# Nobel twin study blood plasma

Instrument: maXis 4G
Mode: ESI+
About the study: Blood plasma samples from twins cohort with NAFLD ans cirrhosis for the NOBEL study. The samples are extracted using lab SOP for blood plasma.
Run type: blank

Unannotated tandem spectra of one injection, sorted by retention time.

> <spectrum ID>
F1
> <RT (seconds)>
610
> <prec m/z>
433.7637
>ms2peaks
86.0965(39.4); 125.0025(43.1); 140.9829(17.8)
154.9613(19.0); 163.0141(40.2); 167.9689(19.8)
174.9881(26.3); 184.0734(100.0); 185.0144(21.0)
190.9969(22.7); 191.0137(19.3); 193.0255(18.7)
211.0215(37.7); 219.0295(20.7); 253.0462(28.9)
359.1803(19.3); 361.1683(39.9); 363.1689(20.7)
END

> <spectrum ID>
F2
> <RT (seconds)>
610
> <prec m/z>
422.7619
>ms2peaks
86.0954(20.3); 131.0078(16.5); 157.0171(19.3)
181.0272(16.5); 184.0753(54.7); 231.0818(19.7)
295.1503(23.2); 339.2216(33.0); 343.1984(91.9)
343.3574(20.7); 344.1981(20.3); 361.2094(52.0)
362.2153(16.1); 367.1921(100.0); 368.2021(35.4)
380.2631(20.3); 421.2178(16.8); 422.7595(16.5)
END

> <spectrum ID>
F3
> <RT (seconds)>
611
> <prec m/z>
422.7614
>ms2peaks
86.0966(11.3); 145.0982(11.6); 184.0690(23.7)
205.0507(11.3); 219.0663(13.7); 232.9682(11.6)
269.0782(14.8); 313.2027(11.3); 337.1622(22.3)
341.2365(11.3); 343.1652(12.1); 343.1966(51.4)
361.1991(17.7); 367.1876(100.0); 368.1970(14.0)
369.2010(11.8); 385.2045(16.4); 421.2194(18.3)
END

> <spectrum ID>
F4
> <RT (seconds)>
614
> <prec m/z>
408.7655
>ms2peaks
86.0959(29.3); 124.9995(36.0); 127.1083(31.3)
140.9782(44.0); 143.1094(29.3); 155.0067(34.0)
166.0577(26.7); 170.9954(52.7); 184.0755(100.0)
185.0061(39.3); 204.0269(28.0); 205.0538(28.7)
211.0273(32.7); 240.1349(32.7); 313.2043(28.7)
322.3900(36.0); 340.1841(37.3); 406.7726(41.3)
END

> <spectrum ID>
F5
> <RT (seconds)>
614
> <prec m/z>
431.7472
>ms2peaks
86.0947(38.5); 124.9984(90.2); 140.9845(24.2)
163.0135(53.2); 164.9999(24.5); 168.9958(22.3)
170.9920(36.1); 174.9895(30.9); 176.9820(22.3)
184.0743(100.0); 185.0750(28.7); 189.0054(34.3)
199.0183(23.2); 263.1343(26.0); 339.1870(38.8)
339.2245(32.4); 357.1959(31.5); 361.1617(34.5)
END

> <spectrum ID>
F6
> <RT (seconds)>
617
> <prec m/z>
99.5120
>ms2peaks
77.0050(9.2); 78.9977(19.8); 79.9957(8.7)
88.0031(100.0); 89.0026(8.5); 97.0079(46.1)
97.1268(11.6); 98.0070(27.3)
END

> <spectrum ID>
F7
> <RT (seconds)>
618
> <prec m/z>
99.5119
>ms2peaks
78.9991(42.6); 88.0035(57.7); 89.0018(41.7)
97.0092(100.0); 98.0078(61.7)
END

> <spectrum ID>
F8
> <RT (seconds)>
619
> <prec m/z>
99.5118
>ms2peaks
79.0017(27.7); 88.0033(54.6); 89.0007(41.2)
97.0092(100.0); 98.0074(78.1)
END

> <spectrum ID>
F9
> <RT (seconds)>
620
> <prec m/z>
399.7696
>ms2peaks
80.9447(20.4); 184.0739(40.8); 211.0974(18.8)
250.2545(20.0); 258.0030(15.9); 313.2108(29.4)
318.1964(21.6); 322.2093(20.8); 323.1363(17.1)
327.0353(15.1); 337.1681(24.1); 339.2247(100.0)
340.2182(15.1); 357.2319(31.0); 371.2408(15.5)
379.2599(19.6); 389.2500(18.8); 390.2723(33.1)
END

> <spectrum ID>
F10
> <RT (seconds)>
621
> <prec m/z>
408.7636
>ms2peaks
87.0990(22.1); 124.9985(100.0); 136.1162(23.1)
154.9636(32.2); 157.0176(29.2); 172.9966(23.1)
181.0258(24.1); 184.0756(94.0); 185.0093(45.2)
199.0240(42.7); 203.0273(31.2); 243.0666(25.1)
249.1070(30.7); 336.1794(41.2); 337.1680(27.6)
341.1888(27.1); 354.1982(30.7); 357.1989(30.2)
END

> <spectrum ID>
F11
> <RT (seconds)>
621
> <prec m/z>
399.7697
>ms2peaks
85.1039(17.4); 86.0973(59.8); 114.9689(23.7)
121.0279(18.6); 137.0940(18.2); 152.9955(19.1)
163.0183(34.3); 184.0746(100.0); 194.0185(21.2)
250.2540(24.6); 294.1576(16.5); 321.2029(30.5)
329.6737(16.1); 339.2196(33.1); 357.2312(52.5)
358.2287(19.9); 377.2566(16.5); 391.2588(28.4)
END

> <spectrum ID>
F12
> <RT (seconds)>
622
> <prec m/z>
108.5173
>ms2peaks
85.0093(32.0); 87.0070(24.0); 94.0088(9.6)
97.0078(100.0); 101.0100(32.0); 106.0112(37.6)
END

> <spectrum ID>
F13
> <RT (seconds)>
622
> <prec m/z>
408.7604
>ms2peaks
86.0955(76.4); 95.0882(35.4); 125.0032(45.8)
130.9999(42.4); 132.9977(38.2); 163.0276(32.6)
182.9915(31.2); 184.0731(100.0); 185.0111(83.3)
189.0120(35.4); 195.0678(36.8); 199.0233(36.8)
204.9788(31.2); 239.0590(45.1); 334.1794(50.0)
339.1772(56.2); 357.1916(73.6); 388.2616(33.3)
END

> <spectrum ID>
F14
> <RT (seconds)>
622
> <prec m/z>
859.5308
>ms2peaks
146.9827(17.0); 184.0752(90.7); 199.1475(16.3)
215.1778(14.5); 268.0022(14.2); 283.9994(28.7)
284.9973(16.6); 305.9817(13.5); 313.2774(18.7)
314.2847(15.4); 479.3403(15.4); 504.3461(13.3)
577.5068(13.0); 599.5060(100.0); 600.5117(33.6)
601.5159(21.0); 603.5333(21.2); 604.5564(17.0)
END

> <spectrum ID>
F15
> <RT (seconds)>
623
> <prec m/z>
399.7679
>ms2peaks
115.0775(22.7); 125.1288(23.1); 158.8614(19.0)
163.9497(19.4); 182.9753(19.4); 184.0758(34.7)
295.1966(19.9); 298.1503(18.1); 312.7219(21.8)
314.2021(23.1); 333.2145(25.0); 334.1607(18.1)
337.1942(25.9); 339.2222(100.0); 371.2558(22.2)
371.7648(25.0); 377.0517(23.1); 380.2461(19.4)
END

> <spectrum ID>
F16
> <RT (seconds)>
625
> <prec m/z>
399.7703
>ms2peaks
86.0973(45.5); 158.0408(20.6); 163.9872(29.1)
168.9949(21.8); 184.0735(60.0); 196.0617(24.2)
213.0755(22.4); 268.7866(23.0); 290.9991(26.7)
294.1707(26.7); 321.2223(33.9); 339.2238(98.2)
351.8412(33.3); 358.2465(20.6); 371.7430(21.8)
372.2447(49.7); 389.7770(29.7); 390.2593(100.0)
END

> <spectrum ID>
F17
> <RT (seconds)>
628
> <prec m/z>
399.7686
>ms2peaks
159.0091(16.3); 184.0179(17.0); 184.0724(74.0)
191.1109(13.9); 197.9326(14.9); 248.2426(18.4)
249.1186(12.8); 250.2563(24.0); 313.2157(15.6)
334.8176(13.9); 335.1500(26.4); 338.1648(13.2)
339.2235(100.0); 339.2710(17.4); 340.2252(26.0)
357.2290(15.6); 371.2645(18.1); 389.7667(19.8)
END

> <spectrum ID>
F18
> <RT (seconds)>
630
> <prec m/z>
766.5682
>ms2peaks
124.9991(9.2); 184.0731(100.0); 185.0764(17.0)
186.0780(6.3); 762.5908(13.0); 763.5956(9.2)
764.5624(4.7)
END

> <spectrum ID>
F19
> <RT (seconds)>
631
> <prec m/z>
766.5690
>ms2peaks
124.9991(7.2); 184.0732(100.0); 185.0763(16.6)
186.0778(9.4); 762.5964(11.5); 763.5969(9.3)
764.5620(4.7)
END

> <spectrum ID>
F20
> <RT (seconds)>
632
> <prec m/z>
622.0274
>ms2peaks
125.9920(11.4); 176.9984(2.7); 244.9268(5.2)
246.9223(3.9); 247.9265(4.4); 248.9889(3.1)
269.9320(3.7); 287.9420(3.9); 304.6894(3.4)
309.9507(5.3); 331.9433(4.4); 351.9767(4.5)
393.9725(4.3); 415.9718(4.2); 489.1579(3.2)
540.0098(5.3); 558.0258(3.0); 622.0298(100.0)
END

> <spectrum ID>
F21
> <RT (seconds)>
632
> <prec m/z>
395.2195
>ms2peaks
116.9843(32.6); 118.9784(25.1); 170.9964(33.0)
174.9909(50.2); 176.9984(26.5); 184.0768(46.0)
189.0062(27.4); 197.0688(24.2); 199.0012(24.6)
282.2903(32.1); 313.1604(31.6); 315.1581(43.7)
331.1765(57.2); 349.1858(79.1); 350.1845(54.4)
367.1725(27.0); 367.2015(100.0); 368.1832(22.8)
END

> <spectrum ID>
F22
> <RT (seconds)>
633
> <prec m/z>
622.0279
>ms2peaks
81.0427(4.2); 225.9243(5.2); 229.9194(5.9)
230.9690(4.7); 247.9329(6.3); 248.9170(4.4)
263.8943(4.0); 267.9415(4.8); 287.9425(6.4)
289.9392(11.5); 329.9775(4.1); 426.2890(4.2)
475.9910(5.9); 477.9935(6.1); 478.3481(3.9)
540.0070(15.2); 558.0107(4.3); 622.0279(100.0)
END

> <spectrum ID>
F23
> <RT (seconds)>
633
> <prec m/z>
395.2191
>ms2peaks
158.9953(23.4); 173.0088(19.8); 174.9875(20.4)
184.0702(31.4); 190.9994(31.1); 209.0859(19.2)
269.0961(15.6); 313.1673(25.1); 331.1731(58.7)
349.1874(79.3); 350.1901(16.8); 351.1779(24.0)
367.1986(100.0); 368.2117(19.2); 369.1913(24.3)
372.2065(21.3); 372.2778(14.7); 384.2524(16.5)
END

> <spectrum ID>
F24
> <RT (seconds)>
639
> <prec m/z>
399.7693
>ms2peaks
86.0973(17.8); 102.0918(19.6); 109.1036(33.0)
133.0996(23.5); 162.9920(20.9); 184.0725(59.1)
198.0394(20.9); 262.2537(23.0); 277.1583(20.4)
313.2051(33.0); 321.2101(71.7); 339.1640(26.1)
339.2203(100.0); 340.1652(19.6); 357.2308(21.3)
382.7759(26.1); 390.2467(20.4); 397.3241(25.2)
END

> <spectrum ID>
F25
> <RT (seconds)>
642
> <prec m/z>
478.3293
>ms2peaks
84.0899(9.5); 86.0948(17.9); 133.0823(9.8)
145.0995(15.1); 146.9193(12.3); 149.1303(12.3)
162.9458(10.6); 181.0853(9.2); 181.9027(10.6)
205.0311(10.9); 222.2464(10.3); 284.2105(10.9)
287.0954(10.1); 324.0224(9.8); 363.1756(22.4)
386.1728(10.3); 450.9213(10.6); 478.3322(100.0)
END

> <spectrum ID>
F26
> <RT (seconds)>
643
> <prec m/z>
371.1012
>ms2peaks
78.0042(12.6); 82.9622(14.2); 109.1016(13.4)
145.1036(20.9); 147.0116(12.6); 189.1654(12.6)
238.0791(17.0); 267.0012(42.7); 268.9915(16.6)
281.0498(15.4); 285.0092(41.9); 288.0038(12.6)
291.9464(16.2); 300.0611(13.0); 355.0652(100.0)
356.0794(20.6); 369.1024(24.9); 369.3413(13.8)
END

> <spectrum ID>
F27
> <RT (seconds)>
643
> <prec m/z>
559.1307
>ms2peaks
118.0857(10.1); 183.0664(10.9); 184.0618(11.7)
208.1086(10.4); 273.1355(9.4); 287.0092(9.4)
329.8952(14.6); 357.0396(11.2); 360.2120(9.4)
371.0959(10.1); 373.1046(12.7); 391.3219(13.2)
393.2550(10.9); 407.1087(12.7); 479.3337(10.9)
505.7037(12.0); 528.6957(12.2); 559.1343(100.0)
END

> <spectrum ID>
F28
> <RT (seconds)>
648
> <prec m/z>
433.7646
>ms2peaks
86.0953(48.6); 123.0370(19.1); 125.0000(66.3)
163.0152(29.5); 167.0393(25.0); 170.9736(20.5)
174.9893(25.7); 177.0198(20.8); 184.0733(100.0)
189.0113(45.5); 192.9815(19.8); 201.0210(21.5)
207.0148(20.5); 209.0140(23.3); 209.0628(20.5)
217.0331(19.4); 237.0409(18.1); 302.0194(19.1)
END

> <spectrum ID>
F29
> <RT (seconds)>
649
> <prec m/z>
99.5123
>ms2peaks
78.9999(13.4); 88.0037(48.9); 89.0031(5.6)
93.0007(8.3); 97.0095(100.0); 98.0059(13.4)
END

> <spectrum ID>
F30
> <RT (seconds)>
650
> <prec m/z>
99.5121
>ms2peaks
88.0044(27.1); 89.0020(5.9); 97.0091(100.0)
98.0090(15.4)
END

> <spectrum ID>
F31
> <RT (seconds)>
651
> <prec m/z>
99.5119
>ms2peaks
76.9321(4.9); 78.9996(38.5); 79.9953(6.1)
87.0035(5.1); 88.0042(72.9); 89.0023(8.5)
96.9893(5.7); 97.0096(100.0); 98.0009(27.7)
END

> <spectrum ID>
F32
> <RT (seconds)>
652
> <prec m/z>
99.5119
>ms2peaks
78.9295(4.7); 78.9978(23.7); 84.9451(4.1)
84.9950(7.4); 88.0033(69.7); 89.0005(7.2)
92.9968(7.2); 94.0010(10.4); 97.0086(100.0)
98.0047(19.6)
END

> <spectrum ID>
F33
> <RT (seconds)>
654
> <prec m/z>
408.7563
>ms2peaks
86.0959(51.3); 124.9970(31.9); 140.9839(27.2)
142.9990(24.8); 163.0160(60.7); 164.9949(22.8)
170.9946(21.5); 174.9890(35.9); 181.0242(20.5)
183.0550(21.1); 184.0736(100.0); 185.0100(35.6)
189.0076(20.5); 191.0003(28.2); 336.1818(25.5)
339.1820(81.2); 354.1979(26.9); 361.1870(26.9)
END

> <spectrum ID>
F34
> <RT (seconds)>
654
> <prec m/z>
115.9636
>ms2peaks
92.9465(20.8); 115.9634(100.0)
END

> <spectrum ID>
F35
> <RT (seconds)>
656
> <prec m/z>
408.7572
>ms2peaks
86.0949(76.8); 125.0004(29.2); 163.0145(100.0)
174.9879(35.8); 184.0728(92.5); 185.0096(33.7)
189.0053(30.4); 191.0075(19.0); 195.0715(19.6)
199.0248(45.8); 203.0231(25.9); 204.0244(18.4)
231.0646(19.0); 336.1830(39.8); 337.1687(34.0)
339.1957(33.7); 354.1976(65.4); 357.1948(78.6)
END

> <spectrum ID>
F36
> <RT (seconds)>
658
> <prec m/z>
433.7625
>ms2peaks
86.0967(62.5); 139.0064(35.2); 162.9929(33.0)
163.0168(88.1); 165.0173(41.5); 176.9884(44.9)
181.0194(38.6); 184.0711(100.0); 185.0117(39.2)
205.0118(43.8); 223.0238(58.5); 260.0217(44.9)
265.0720(37.5); 343.1775(34.1); 360.1856(47.7)
361.1645(41.5); 369.1988(46.0); 371.1862(34.1)
END

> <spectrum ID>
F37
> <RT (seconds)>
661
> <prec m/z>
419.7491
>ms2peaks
124.9974(76.6); 131.0011(40.1); 140.9770(36.4)
163.0134(72.9); 174.9890(42.6); 179.0030(42.0)
184.0754(100.0); 184.9872(49.4); 189.0057(53.1)
197.0682(31.5); 209.0891(39.5); 211.0251(63.6)
213.0533(36.4); 231.0105(34.0); 239.2456(46.9)
249.0412(37.0); 339.2247(46.3); 361.1750(42.0)
END

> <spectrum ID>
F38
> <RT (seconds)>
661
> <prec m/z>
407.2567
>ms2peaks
85.1015(26.9); 124.9988(72.8); 163.0138(47.3)
167.0333(24.4); 174.9896(22.2); 184.0744(100.0)
189.0049(28.0); 191.0030(39.1); 195.0695(31.9)
199.0061(25.4); 217.0479(27.2); 264.2680(48.8)
283.1173(22.2); 339.1785(25.8); 355.2028(23.3)
357.1866(58.8); 405.2653(24.4); 407.2538(53.0)
END

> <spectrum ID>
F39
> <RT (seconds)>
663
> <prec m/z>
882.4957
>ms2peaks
104.1060(23.9); 126.0241(15.2); 184.0714(100.0)
284.0020(14.6); 305.9807(85.9); 341.3091(23.9)
478.3206(14.6); 504.3408(16.8); 562.2891(14.6)
577.5141(14.4); 599.5053(15.2); 625.5276(26.6)
627.5384(35.9); 761.5899(14.4); 865.4915(21.0)
880.4010(13.8); 880.4820(16.8); 882.4917(57.5)
END

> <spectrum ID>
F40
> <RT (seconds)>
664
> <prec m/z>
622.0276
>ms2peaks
97.0659(8.0); 212.9149(9.0); 226.9692(8.7)
227.9220(9.5); 228.9072(14.0); 246.9255(7.7)
265.9398(7.6); 285.9521(9.0); 311.9418(10.1)
331.9516(10.9); 353.9531(7.6); 393.9615(9.2)
455.9853(8.5); 475.9974(16.7); 477.9870(18.2)
540.0013(17.0); 590.8169(7.9); 622.0300(100.0)
END

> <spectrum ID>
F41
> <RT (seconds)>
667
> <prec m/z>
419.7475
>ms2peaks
86.0973(31.0); 125.0004(85.2); 154.9631(28.7)
155.9868(23.6); 163.0141(75.4); 181.0241(20.1)
184.0752(100.0); 185.0084(34.7); 189.0013(35.6)
199.0205(22.9); 211.0286(36.6); 229.0347(45.1)
235.0308(25.7); 239.0511(30.1); 263.0580(22.0)
361.1670(94.0); 362.1727(23.6); 363.1647(27.3)
END

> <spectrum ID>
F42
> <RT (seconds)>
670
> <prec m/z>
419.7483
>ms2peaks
86.0969(53.0); 87.0983(13.9); 125.0022(16.5)
142.9792(12.3); 163.0131(34.9); 174.9855(12.7)
184.0731(100.0); 186.9898(15.3); 189.0026(15.1)
209.0851(15.6); 211.0287(21.3); 213.0176(17.4)
223.0254(15.8); 225.0411(14.3); 229.0384(27.8)
358.1698(23.5); 361.1707(36.8); 363.1590(13.0)
END

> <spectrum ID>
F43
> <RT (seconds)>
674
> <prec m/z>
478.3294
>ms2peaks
86.0949(10.7); 124.9736(11.3); 137.0161(16.5)
151.1493(14.4); 163.0151(19.2); 190.1558(10.0)
213.0382(10.0); 235.0247(10.3); 235.0961(13.1)
236.8871(13.4); 321.2409(13.4); 403.9242(10.3)
417.2944(17.2); 417.8820(12.4); 451.2418(12.4)
454.1318(12.4); 475.1337(10.7); 478.3325(100.0)
END

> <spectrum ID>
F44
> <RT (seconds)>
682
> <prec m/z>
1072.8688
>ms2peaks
166.9905(12.8); 182.9848(5.9); 184.0753(7.8)
419.2711(36.7); 420.2727(5.2); 437.2839(14.9)
478.3426(5.5); 496.3584(100.0); 497.3570(27.1)
498.3542(4.6); 1070.8436(4.3); 1072.8737(35.6)
END

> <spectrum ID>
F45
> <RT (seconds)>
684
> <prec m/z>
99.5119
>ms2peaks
79.0084(5.8); 79.9946(13.4); 83.9960(5.7)
84.9937(6.5); 88.0037(84.1); 89.0005(10.7)
97.0092(100.0); 98.0104(14.7)
END

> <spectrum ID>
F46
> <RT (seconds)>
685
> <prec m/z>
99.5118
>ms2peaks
78.9983(4.8); 83.9961(12.0); 88.0042(42.8)
89.0033(12.8); 97.0097(100.0); 98.0062(7.7)
END

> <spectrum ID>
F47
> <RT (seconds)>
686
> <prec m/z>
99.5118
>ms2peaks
78.9999(21.5); 88.0039(42.1); 88.9997(5.0)
92.9986(8.8); 97.0094(100.0); 98.0044(23.1)
END

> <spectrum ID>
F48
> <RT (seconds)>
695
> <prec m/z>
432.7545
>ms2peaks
86.0965(18.6); 125.0000(14.9); 163.0116(9.3)
170.9970(9.0); 184.0723(100.0); 185.0130(8.1)
185.0722(8.2); 189.0058(11.6); 200.0063(8.6)
201.0200(11.5); 204.0216(9.5); 219.0327(10.9)
225.0401(8.3); 243.0610(10.8); 283.2583(8.6)
358.1645(8.8); 359.1703(11.5); 361.1655(10.0)
END

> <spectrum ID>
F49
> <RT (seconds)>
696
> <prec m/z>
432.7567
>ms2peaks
86.0968(38.3); 95.0837(15.8); 125.0041(35.8)
140.9848(18.2); 163.0152(28.3); 166.0636(21.4)
172.9901(27.0); 179.0354(24.6); 184.0739(100.0)
185.0098(22.3); 187.0086(15.6); 189.0053(18.4)
201.0011(13.7); 209.0101(13.5); 229.0331(15.2)
358.1625(18.2); 361.1880(15.4); 384.1790(22.7)
END

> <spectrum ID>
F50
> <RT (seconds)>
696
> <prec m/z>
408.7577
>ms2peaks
86.0965(31.7); 140.9829(16.4); 142.9813(16.6)
170.9878(18.2); 181.0278(16.6); 184.0733(100.0)
185.0100(25.1); 189.0020(17.9); 200.9998(31.4)
262.2563(19.0); 294.1441(15.6); 330.1669(17.2)
336.1859(20.8); 337.1651(16.9); 339.1827(25.9)
341.1841(19.5); 357.1922(16.9); 358.1961(23.7)
END

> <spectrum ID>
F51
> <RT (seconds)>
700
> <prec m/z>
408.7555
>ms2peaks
81.0685(15.1); 86.0962(25.0); 124.9970(52.0)
142.9921(16.8); 163.0152(54.2); 172.9905(25.0)
181.0325(18.5); 183.0047(21.6); 184.0740(100.0)
189.0092(30.7); 199.0310(40.3); 203.0212(16.8)
214.0318(18.2); 264.2724(20.7); 339.1634(18.8)
343.1961(17.6); 354.1966(29.8); 359.1907(16.8)
END

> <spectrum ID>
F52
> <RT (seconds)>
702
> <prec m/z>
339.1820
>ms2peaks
86.0976(63.6); 114.0869(70.9); 116.9870(80.0)
126.1321(74.6); 135.1160(100.0); 156.1468(78.2)
168.9934(89.1); 170.9731(60.0); 185.0096(65.5)
195.0090(74.6); 223.1026(76.4); 226.0464(63.6)
237.2178(58.2); 239.0724(63.6); 303.2901(60.0)
321.3099(87.2); 324.1375(65.5); 326.1498(61.8)
END

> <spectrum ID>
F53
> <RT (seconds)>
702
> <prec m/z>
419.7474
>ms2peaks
86.0952(54.6); 106.0760(20.8); 125.0001(50.8)
154.9613(20.0); 182.0338(20.4); 184.0738(100.0)
189.0072(35.0); 195.0698(23.3); 203.0231(29.2)
205.0231(38.3); 211.0272(26.7); 249.0428(29.6)
263.0547(23.8); 345.1897(29.2); 349.1638(24.6)
361.1689(42.5); 363.1724(36.3); 417.2188(27.9)
END

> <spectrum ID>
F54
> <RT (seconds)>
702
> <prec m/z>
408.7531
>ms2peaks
86.0935(24.4); 130.9988(14.5); 142.9966(11.2)
148.9946(15.9); 163.0148(53.2); 169.0171(10.4)
171.0312(13.0); 174.9902(23.7); 176.9825(12.0)
184.0728(100.0); 185.0059(13.8); 203.0196(19.2)
217.0382(11.7); 336.1852(11.4); 337.1636(23.3)
339.1559(28.8); 354.1970(13.0); 357.1974(13.0)
END

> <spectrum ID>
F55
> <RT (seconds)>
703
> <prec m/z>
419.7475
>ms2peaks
86.0955(78.1); 140.9828(30.0); 155.0024(17.5)
159.0089(15.9); 163.0153(40.6); 167.0122(20.6)
184.0727(100.0); 185.0098(18.4); 187.0171(31.9)
189.0088(25.6); 194.9936(15.9); 203.0233(33.1)
207.0643(20.9); 223.0280(20.6); 238.0449(16.2)
267.1020(16.2); 361.1627(32.5); 412.7936(18.8)
END

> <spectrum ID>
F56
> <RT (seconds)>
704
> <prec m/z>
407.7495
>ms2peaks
86.0965(89.7); 124.9989(35.4); 163.0140(39.7)
167.0368(21.1); 174.9902(24.9); 182.9960(16.0)
184.0729(100.0); 185.0101(22.1); 189.0027(31.4)
199.0026(22.4); 203.0219(22.6); 225.0349(18.8)
239.0552(23.6); 240.1017(17.5); 258.0057(21.9)
334.1782(39.7); 337.1690(76.6); 339.1592(17.9)
END

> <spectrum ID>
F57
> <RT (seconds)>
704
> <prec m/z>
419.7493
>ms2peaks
86.0951(100.0); 124.9995(44.1); 126.0823(27.1)
157.0120(38.8); 163.0139(45.3); 179.0028(36.5)
184.0695(60.6); 189.0043(33.5); 190.0125(41.8)
219.0726(27.1); 222.0211(48.2); 229.0434(44.1)
258.0203(52.3); 263.0720(27.1); 289.0848(29.4)
357.1877(28.8); 361.1638(45.9); 363.1697(27.1)
END

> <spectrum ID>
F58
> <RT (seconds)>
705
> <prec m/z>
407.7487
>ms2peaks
86.0957(63.8); 124.9983(35.2); 163.0140(44.5)
170.9936(34.4); 174.9898(25.3); 183.0282(31.7)
184.0721(100.0); 185.0112(24.1); 187.0058(28.5)
189.0073(32.7); 199.0193(32.8); 203.0209(27.5)
225.0411(24.7); 333.1410(21.6); 337.1659(97.7)
338.1740(40.1); 339.1644(31.0); 340.1707(21.6)
END

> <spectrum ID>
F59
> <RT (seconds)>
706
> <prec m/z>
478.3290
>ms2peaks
84.0875(6.2); 86.0953(9.7); 136.9971(7.3)
171.0146(6.2); 184.0777(13.3); 186.9822(5.7)
233.0316(8.8); 289.1411(8.5); 296.2633(7.6)
333.7953(6.6); 366.1642(5.2); 366.9368(5.2)
409.0549(5.0); 413.9780(7.6); 419.2398(5.5)
475.2981(8.3); 476.3051(6.2); 478.3328(100.0)
END

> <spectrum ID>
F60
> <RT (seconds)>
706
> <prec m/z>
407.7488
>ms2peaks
86.0954(54.4); 124.9979(21.5); 163.0145(28.1)
170.9957(26.3); 174.9880(19.3); 181.0247(33.4)
184.0723(78.3); 185.0095(18.3); 189.0055(35.1)
199.0248(18.2); 203.0176(16.0); 225.0422(18.2)
239.0571(15.1); 334.1689(14.3); 335.1576(17.7)
337.1688(100.0); 338.1732(24.7); 339.1686(18.1)
END

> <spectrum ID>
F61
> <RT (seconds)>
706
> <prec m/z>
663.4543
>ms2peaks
104.0978(11.8); 123.0425(10.5); 175.1435(11.4)
200.0175(11.1); 251.0456(18.0); 279.1577(11.4)
327.0771(38.6); 328.0807(12.7); 383.1439(47.4)
439.2012(19.3); 460.9974(19.3); 495.2654(73.9)
496.2692(17.3); 551.3314(15.0); 607.3958(31.1)
608.3973(43.5); 660.8732(12.1); 663.4465(100.0)
END

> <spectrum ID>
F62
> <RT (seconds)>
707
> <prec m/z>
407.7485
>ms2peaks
85.1025(16.3); 86.0965(49.8); 124.9973(35.0)
163.0168(78.9); 170.9952(26.5); 174.9879(16.5)
184.0748(62.8); 185.0096(22.5); 187.0060(20.4)
189.0057(21.0); 199.0047(20.2); 199.0231(16.5)
225.0410(31.2); 334.1744(25.8); 335.1524(24.2)
337.1670(100.0); 338.1721(22.9); 339.1610(22.5)
END

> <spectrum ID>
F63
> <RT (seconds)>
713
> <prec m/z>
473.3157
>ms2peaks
121.0654(17.3); 131.0837(10.5); 156.0813(12.2)
179.1087(11.5); 218.8380(12.9); 228.8869(11.9)
249.0620(57.6); 277.2107(12.2); 305.1231(77.0)
351.1727(11.5); 361.1918(88.5); 362.1896(31.2)
367.0939(16.6); 417.2589(42.4); 418.2581(42.0)
419.2522(15.3); 471.3105(18.6); 473.3205(100.0)
END

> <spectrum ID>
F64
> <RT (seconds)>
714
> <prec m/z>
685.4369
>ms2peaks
147.0595(9.0); 184.0747(31.0); 204.9943(6.1)
222.0981(9.8); 225.0432(10.9); 226.0417(6.1)
226.2105(10.1); 267.0899(7.7); 355.0754(8.2)
371.1147(6.9); 407.0230(4.5); 629.1581(6.6)
660.3132(8.5); 667.5646(4.5); 672.1292(2.9)
681.6880(8.0); 683.3084(8.5); 685.4369(100.0)
END

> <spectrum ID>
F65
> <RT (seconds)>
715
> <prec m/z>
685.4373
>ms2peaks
113.1276(9.8); 184.0751(26.0); 197.1123(8.4)
208.0284(15.4); 223.0520(8.1); 254.2520(7.3)
270.2374(9.0); 275.2188(7.8); 299.2034(6.7)
355.0701(10.6); 372.1546(7.0); 373.0875(7.8)
384.1390(9.0); 496.2729(7.3); 573.2854(7.8)
671.5342(7.3); 682.5770(9.5); 685.4348(100.0)
END

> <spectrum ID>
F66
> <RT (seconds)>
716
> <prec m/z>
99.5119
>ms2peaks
76.9286(7.4); 78.9139(10.1); 78.9978(18.8)
79.9941(14.5); 88.0035(100.0); 89.0035(14.1)
97.0086(54.5); 98.0107(15.5)
END

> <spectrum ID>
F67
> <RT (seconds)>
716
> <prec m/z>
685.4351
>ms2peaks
112.0180(16.3); 143.9773(14.1); 161.0957(14.1)
165.0906(18.0); 209.0342(10.5); 213.1918(13.4)
227.0156(10.5); 227.9397(11.4); 246.2477(8.2)
249.9745(7.8); 287.8892(12.7); 339.1160(8.5)
339.1730(9.1); 384.1483(9.8); 572.4023(11.8)
585.5210(9.1); 636.0638(8.8); 685.4385(100.0)
END

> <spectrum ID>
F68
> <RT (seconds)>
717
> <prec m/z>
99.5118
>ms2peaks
78.9983(12.1); 83.9984(18.9); 85.9405(8.0)
88.0035(100.0); 88.9968(13.6); 97.0094(87.6)
97.8580(8.9); 98.0046(26.6)
END

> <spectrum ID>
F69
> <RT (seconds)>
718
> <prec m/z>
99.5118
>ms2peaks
78.9989(9.6); 83.9983(5.8); 88.0042(32.9)
89.0013(6.4); 97.0089(100.0)
END

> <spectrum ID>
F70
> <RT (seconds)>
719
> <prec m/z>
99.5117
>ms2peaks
88.0037(100.0); 89.0020(17.4); 93.0051(11.4)
97.0084(69.2); 98.0077(29.7)
END

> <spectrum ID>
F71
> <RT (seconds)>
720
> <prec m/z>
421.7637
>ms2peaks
86.0964(31.6); 124.9977(39.5); 153.0264(16.1)
163.0143(35.4); 174.9912(21.6); 181.0273(28.4)
184.0750(72.1); 189.0057(27.7); 190.9989(21.2)
192.0009(16.7); 194.0268(17.4); 203.0197(21.2)
211.0255(23.5); 243.0530(16.3); 337.1693(100.0)
338.1751(20.7); 339.1643(40.9); 421.7681(20.9)
END

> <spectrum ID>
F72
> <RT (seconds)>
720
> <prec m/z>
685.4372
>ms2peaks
117.9596(4.7); 124.9975(6.8); 151.0929(7.0)
167.9955(9.0); 170.0412(6.2); 181.1608(7.8)
183.0673(4.5); 184.0703(8.0); 235.0945(5.7)
265.1258(5.8); 265.2147(5.5); 421.3403(4.5)
502.3318(4.1); 511.2986(3.7); 639.9164(6.8)
664.4531(4.1); 683.5303(3.7); 685.4332(100.0)
END

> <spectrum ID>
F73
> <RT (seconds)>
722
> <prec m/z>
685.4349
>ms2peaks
113.0583(5.7); 160.0387(6.4); 184.0744(22.0)
189.0090(4.5); 223.0545(7.0); 226.0333(4.3)
235.0833(4.3); 254.2464(3.8); 284.0347(5.6)
341.3167(3.7); 440.2119(4.8); 551.0960(7.5)
554.3908(5.6); 597.9413(3.7); 598.9290(4.8)
642.8321(3.7); 651.3615(3.8); 685.4338(100.0)
END

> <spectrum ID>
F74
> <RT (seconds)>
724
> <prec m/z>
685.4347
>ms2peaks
91.0582(6.1); 109.0619(4.0); 143.1080(5.2)
184.0767(13.2); 223.0614(4.5); 285.0098(2.2)
299.0680(5.5); 307.9230(5.6); 355.9098(2.2)
440.2048(2.5); 469.2645(3.8); 650.5436(6.7)
669.1645(4.0); 670.7247(2.9); 673.2678(2.9)
683.3759(3.7); 683.9296(2.9); 685.4422(100.0)
END
